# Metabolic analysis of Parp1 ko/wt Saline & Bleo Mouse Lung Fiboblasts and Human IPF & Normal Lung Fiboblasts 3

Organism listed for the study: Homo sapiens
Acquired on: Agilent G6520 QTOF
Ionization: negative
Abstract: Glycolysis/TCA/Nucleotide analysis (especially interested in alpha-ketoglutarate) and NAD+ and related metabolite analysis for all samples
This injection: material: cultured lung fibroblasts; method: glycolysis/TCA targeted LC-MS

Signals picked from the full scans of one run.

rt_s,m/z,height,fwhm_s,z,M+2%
860,288.907,9.2e2,12,-,-
861,286.909,1.5e3,28,-,-
861,143.107,1.3e3,31,-,-
861,254.958,6.5e2,30,-,-
862,285.100,9.1e2,38,-,-
862,188.939,6.8e2,26,-,-
865,173.105,7.3e2,25,-,-
865,136.891,6.4e2,40,-,-
866,232.996,6.0e2,7,-,-
867,208.934,1.4e3,32,-,-
867,152.882,8.5e2,17,-,-
869,325.015,1.0e3,29,-,-
869,269.928,8.4e2,9,-,-
870,210.929,8.1e2,14,-,-
870,213.969,7.9e2,13,-,-
870,274.053,7.4e2,19,-,-
871,88.040,1.0e3,13,-,-
871,114.019,7.0e2,16,-,-
871,236.014,6.7e2,11,-,-
871,487.283,5.6e2,7,-,-
873,115.003,1.6e3,17,-,-
873,191.986,1.1e3,15,-,-
873,402.987,6.3e2,12,-,-
874,171.137,1.0e3,37,-,-
875,241.213,8.7e2,6,-,-
875,134.037,7.3e2,15,-,-
877,285.941,8.1e2,36,-,-
877,71.013,5.8e2,14,-,-
878,253.217,6.4e2,12,-,-
879,856.978,8.5e2,47,-,-
880,984.001,1.4e3,78,-,-
880,261.061,1.1e3,9,-,-
880,208.021,9.4e2,15,-,-
880,514.061,8.5e2,8,-,-
880,299.003,7.8e2,31,-,-
880,785.977,7.4e2,7,-,-
880,958.247,7.2e2,10,-,-
880,253.219,6.1e2,13,-,-
880,118.969,5.6e2,13,-,-
881,345.023,1.5e3,5,-,-
881,959.980,1.0e3,11,-,-
881,418.996,7.6e2,12,-,-
881,1080.009,7.3e2,296,-,-
883,721.055,8.6e2,9,-,-
883,129.087,7.6e2,12,-,-
884,576.029,8.9e2,20,-,-
884,184.000,8.3e2,22,-,-
885,205.006,1.3e3,17,-,-
885,832.137,1.1e3,13,1,-
885,562.032,1.1e3,18,-,-
885,911.076,9.5e2,15,-,-
885,542.055,8.6e2,17,-,-
885,719.091,6.0e2,15,-,-
886,1022.146,7.1e2,13,1,-
886,419.003,6.6e2,15,-,-
886,337.230,6.1e2,12,-,-
888,722.055,1.2e3,21,1,-
888,854.117,1.0e3,15,-,-
888,147.158,6.0e2,17,-,-
888,235.174,6.0e2,13,-,-
889,353.034,1.5e3,18,-,-
889,550.059,1.4e3,18,-,-
889,375.016,1.2e3,22,-,-
889,581.957,7.2e2,77,-,-
890,544.049,7.2e2,13,-,-
890,1044.131,6.5e2,11,-,-
890,219.976,6.0e2,12,-,-
894,241.216,1.1e3,83,-,-
894,284.267,1.1e3,48,-,-
894,208.017,9.1e2,9,-,-
894,693.971,6.0e2,16,-,-
895,205.009,9.5e2,12,-,-
895,299.008,6.5e2,7,-,-
896,142.019,8.7e2,12,-,-
896,171.101,7.4e2,39,-,-
898,281.250,8.5e2,6,-,-
898,118.967,6.0e2,17,-,-
898,581.952,5.9e2,7,-,-
899,283.945,1.1e3,15,-,-
900,1063.021,7.6e2,62,-,-
901,193.055,9.1e2,24,-,-
901,210.930,9.1e2,6,-,-
902,243.042,1.4e3,15,-,-
902,248.042,8.0e2,6,-,-
903,284.266,1.1e3,67,-,-
905,199.168,5.7e2,17,-,-
905,234.923,5.7e2,7,-,-
905,173.103,5.6e2,31,-,-
906,281.247,9.4e2,45,-,-
907,299.004,7.6e2,20,-,-
908,235.179,5.9e2,15,-,-
909,94.924,7.5e2,59,-,-
910,193.053,6.6e2,13,-,-
911,115.076,9.6e2,15,-,-
911,192.958,7.1e2,24,-,-
912,285.101,9.8e2,23,-,-
913,152.937,8.3e2,30,-,-
914,233.920,6.4e2,10,-,-
914,940.003,5.6e2,31,-,-
915,225.986,1.1e3,15,-,-
915,96.969,8.5e2,12,-,-
915,470.252,8.1e2,39,-,-
916,1010.022,7.3e2,27,-,-
916,882.019,7.2e2,42,-,-
916,150.885,6.0e2,17,-,-
918,78.959,7.9e2,14,-,-
918,176.044,6.9e2,53,-,-
919,248.041,9.2e2,32,-,-
920,92.927,1.1e3,36,-,-
920,182.058,8.2e2,16,-,-
922,288.906,1.0e3,27,-,-
922,339.034,8.3e2,24,-,-
922,345.088,6.4e2,17,-,-
923,220.031,1.1e3,21,-,-
923,142.022,7.1e2,10,-,-
923,709.941,7.0e2,23,-,-
924,121.030,7.9e2,42,-,-
925,171.137,1.3e3,53,-,-
925,122.984,5.9e2,12,-,-
926,253.217,6.8e2,56,-,-
929,325.015,1.3e3,9,-,-
929,171.101,8.7e2,32,-,-
929,299.002,6.0e2,8,-,-
930,121.033,8.0e2,18,-,-
931,288.911,9.8e2,21,-,-
932,176.044,9.0e2,23,-,-
932,996.288,7.6e2,10,-,-
933,261.057,1.6e3,75,-,-
934,274.050,1.1e3,36,-,-
934,116.071,6.1e2,18,-,-
935,234.921,7.1e2,16,-,-
937,245.114,6.1e2,13,-,-
938,978.976,6.7e2,115,-,-
938,223.021,6.0e2,12,-,-
939,258.919,6.3e2,25,-,-
940,195.809,8.9e2,16,-,-
940,299.003,6.6e2,9,-,-
941,327.017,8.2e2,26,-,-
942,142.019,8.5e2,45,-,-
942,882.016,7.3e2,28,-,-
942,305.021,6.8e2,57,-,-
942,235.178,6.3e2,20,-,-
942,693.966,6.2e2,29,-,-
943,285.099,9.2e2,57,-,-
943,193.054,8.5e2,25,-,-
943,129.089,6.7e2,9,-,-
944,173.958,6.0e2,15,-,-
944,194.905,5.9e2,8,-,-
945,197.805,7.7e2,42,-,-
945,174.988,7.4e2,11,-,-
945,339.034,5.9e2,13,-,-
946,470.255,1.0e3,52,-,-
946,136.891,6.8e2,72,-,-
947,281.247,9.1e2,24,-,-
947,208.071,6.1e2,16,-,-
948,275.111,9.2e2,9,-,-
949,489.278,5.8e2,72,-,-
949,310.100,5.8e2,11,-,-
950,192.960,7.5e2,9,-,-
950,996.286,7.0e2,5,-,-
950,223.020,5.9e2,10,-,-
951,130.086,1.2e3,39,-,-
951,199.969,1.2e3,15,-,-
951,303.012,1.2e3,11,-,-
951,269.249,5.9e2,27,-,-
952,281.027,9.4e2,6,-,-
952,154.025,6.5e2,4,-,-
952,253.213,5.9e2,21,-,-
952,136.933,5.9e2,21,-,-
953,289.118,1.2e3,12,-,-
953,296.083,7.6e2,9,-,-
953,213.943,7.4e2,13,-,-
953,116.073,6.9e2,11,-,-
953,310.104,6.5e2,11,-,-
954,299.001,7.8e2,7,-,-
954,197.809,6.9e2,9,-,-
954,263.048,6.1e2,15,-,-
955,171.100,9.2e2,41,-,-
955,209.933,7.3e2,24,-,-
955,199.169,6.1e2,30,-,-
955,387.116,5.9e2,9,-,-
956,487.283,1.2e3,86,-,-
956,143.107,8.7e2,36,-,-
956,145.059,6.0e2,24,-,-
956,241.056,5.8e2,14,-,-
957,248.043,1.0e3,30,-,-
958,326.090,6.6e2,14,-,-
959,154.027,1.0e3,15,-,-
959,263.052,6.0e2,6,-,-
960,581.951,5.8e2,20,-,-
960,260.087,5.7e2,7,-,-
961,223.016,6.9e2,17,-,-
965,274.050,1.0e3,21,-,-
966,258.037,9.8e2,10,-,-
966,241.214,9.3e2,8,-,-
967,258.040,9.2e2,9,-,-
967,209.933,7.0e2,20,-,-
967,268.900,6.0e2,17,-,-
968,260.024,8.7e2,10,-,-
968,129.091,7.7e2,26,-,-
